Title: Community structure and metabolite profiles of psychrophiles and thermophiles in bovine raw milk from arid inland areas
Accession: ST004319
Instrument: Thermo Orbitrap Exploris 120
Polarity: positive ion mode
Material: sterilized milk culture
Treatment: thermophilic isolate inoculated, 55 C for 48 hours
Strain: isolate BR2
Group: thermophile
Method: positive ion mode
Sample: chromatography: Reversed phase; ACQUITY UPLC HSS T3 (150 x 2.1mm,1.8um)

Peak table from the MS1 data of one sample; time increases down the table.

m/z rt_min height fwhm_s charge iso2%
326.6331 6.78 7.1e5 2 2 -
688.4929 6.78 2.3e6 42 - -
673.4802 6.78 1.1e6 66 1 18
575.5051 6.78 9.4e5 66 - -
756.5557 6.78 8.6e5 60 - -
715.5123 6.78 8.5e5 26 - -
451.2976 6.78 7.8e5 3 1 -
180.0386 6.78 7.7e5 3 2 -
318.0432 6.78 6.9e5 3 1 -
574.4930 6.78 6.5e5 57 - -
716.5231 6.79 9.6e5 25 1 25
786.6024 6.79 6.8e5 58 1 -
698.4858 6.79 1.3e6 58 1 -
690.5075 6.79 1.1e6 42 - -
326.3792 6.80 1.1e6 5 1 -
782.5715 6.80 9.6e5 51 1 -
689.4972 6.80 8.9e5 26 - -
788.6169 6.82 5.7e5 60 - -
363.1968 6.84 5.9e5 25 1 -
426.4684 6.84 1.0e6 6 1 -
175.0160 6.84 7.0e5 6 - -
214.2172 6.84 5.3e5 3 - -
536.1670 6.86 2.3e6 39 - -
324.3271 6.86 1.3e6 9 - -
538.1659 6.86 8.3e5 32 - -
353.2479 6.88 1.9e6 29 - -
537.1677 6.88 1.2e6 34 - -
332.7346 6.88 5.6e5 21 - -
110.0203 6.89 1.1e7 14 - -
349.2748 6.89 5.9e5 5 - -
272.2593 6.90 9.4e5 13 1 -
228.2328 6.93 1.6e6 3 1 -
109.0226 6.93 7.5e5 28 - -
284.2957 6.94 2.2e7 5 1 2
353.7495 6.95 8.6e5 27 - -
441.3949 6.98 5.8e5 4 - -
110.0203 6.98 1.0e7 1 - -
454.4998 6.98 6.7e5 12 - -
110.5221 7.00 9.5e5 22 - -
590.4286 7.00 5.6e5 4 1 -
358.9810 7.01 5.6e5 3 - -
314.3336 7.01 5.5e5 6 - -
546.4017 7.01 6.2e5 3 1 -
312.3271 7.02 1.9e7 8 1 -
324.2906 7.02 8.1e5 2 - -
368.3898 7.02 7.6e5 17 - -
507.3301 7.02 5.6e5 3 1 -
361.2233 7.03 2.9e6 3 1 -
273.0977 7.03 1.8e6 3 - -
249.5936 7.03 8.6e5 3 2 -
259.1546 7.03 7.8e5 3 - -
157.0136 7.03 6.3e5 3 - -
419.2784 7.03 5.5e5 4 - -
425.2158 7.03 2.0e8 3 1 4
403.2339 7.03 5.4e7 3 1 4
329.1605 7.03 1.2e7 3 1 3
827.4421 7.03 9.4e6 2 1 15
448.2918 7.03 3.8e6 3 1 8
456.1693 7.03 1.6e6 3 1 -
430.1939 7.03 1.1e6 2 2 -
493.2032 7.03 9.3e5 3 1 -
463.3046 7.03 8.3e5 3 - -
217.0349 7.03 8.3e5 3 - -
213.0764 7.03 6.8e5 2 - -
466.2421 7.03 5.7e5 2 - -
502.3750 7.03 5.3e5 3 - -
336.3272 7.04 5.8e6 5 1 -
503.1585 7.04 1.1e6 3 1 -
185.0812 7.04 7.3e5 2 - -
129.0186 7.04 6.1e5 3 - -
441.1901 7.04 5.7e5 3 - -
851.6151 7.05 1.0e6 8 - -
110.5221 7.07 8.7e5 13 - -
507.2732 7.07 1.3e7 2 1 5
502.3181 7.07 8.0e6 2 1 8
485.2913 7.07 7.6e6 2 1 6
530.3494 7.07 4.5e6 2 1 9
528.3337 7.07 1.5e6 2 1 -
298.3113 7.07 1.3e6 5 1 -
479.2636 7.07 1.0e6 3 - -
438.3441 7.07 6.4e5 5 - -
526.3972 7.08 6.6e5 5 - -
399.2730 7.09 7.1e5 6 1 -
443.2994 7.10 8.4e5 5 - -
482.3706 7.10 7.9e5 5 - -
487.3253 7.10 7.3e5 5 - -
688.5235 7.15 8.3e5 5 - -
582.4746 7.16 5.5e5 3 1 -
631.9503 7.18 5.8e5 11 - -
536.8904 7.18 5.3e5 3 - -
644.4964 7.18 2.2e6 5 1 -
310.3115 7.18 2.0e6 5 1 -
605.4257 7.18 1.5e6 5 - -
649.4515 7.18 1.2e6 5 1 -
411.3635 7.18 7.3e5 29 - -
853.5986 7.18 5.6e5 2 - -
600.4704 7.19 2.6e6 5 1 -
199.1698 7.21 7.4e5 3 - -
111.1171 7.21 6.5e5 2 - -
556.4440 7.22 2.6e6 6 1 9
561.3994 7.22 1.8e6 5 1 -
517.3726 7.22 1.5e6 7 - -
280.2643 7.24 1.0e7 3 1 -
263.2376 7.24 9.6e5 3 1 -
512.4173 7.24 3.0e6 6 1 7
468.3907 7.24 2.0e6 6 1 -
473.3462 7.24 1.8e6 11 1 -
485.1139 7.26 3.7e6 3 1 26
297.0833 7.26 9.3e5 3 - -
463.1320 7.26 2.8e6 3 1 25
445.1213 7.26 2.0e6 3 1 27
371.1023 7.26 1.4e6 3 1 18
480.1585 7.26 9.8e5 3 1 26
424.3647 7.27 1.2e6 7 1 -
223.0642 7.27 8.5e5 4 - -
124.0872 7.27 2.5e7 45 - -
340.3948 7.27 3.5e6 13 1 -
429.3199 7.27 2.3e6 7 - -
645.4993 7.27 6.4e5 2 - -
322.2749 7.28 1.1e6 3 1 -
389.3060 7.28 8.6e5 8 - -
633.1518 7.28 2.0e6 5 1 41
628.1966 7.30 4.1e6 5 1 41
863.0227 7.31 8.9e5 1 - -
355.4140 7.31 6.7e5 11 - -
385.2938 7.35 1.8e6 4 1 -
380.3384 7.36 8.1e5 4 - -
319.2852 7.36 6.6e5 3 - -
336.3121 7.36 5.2e5 4 - -
341.2673 7.36 1.9e6 3 1 -
363.3117 7.36 5.8e5 4 - -
352.3221 7.39 1.3e6 4 1 -
374.3042 7.39 1.2e6 3 1 -
540.4123 7.39 8.5e5 8 - -
864.0146 7.39 8.0e5 3 - -
369.2623 7.39 5.3e5 8 - -
496.3861 7.39 1.0e6 8 1 -
408.3333 7.39 5.9e5 7 - -
452.3596 7.40 9.0e5 7 - -
413.2887 7.41 1.4e6 7 - -
629.4045 7.41 7.8e5 4 1 -
584.4389 7.41 6.4e5 7 - -
457.3151 7.42 1.6e6 7 - -
501.3415 7.42 1.4e6 7 - -
545.3677 7.42 7.9e5 7 - -
637.3071 7.42 5.9e5 2 1 -
553.2579 7.43 1.2e6 3 1 -
548.3027 7.43 8.3e5 3 1 -
576.3346 7.43 5.3e5 3 - -
531.2760 7.44 1.1e6 3 1 -
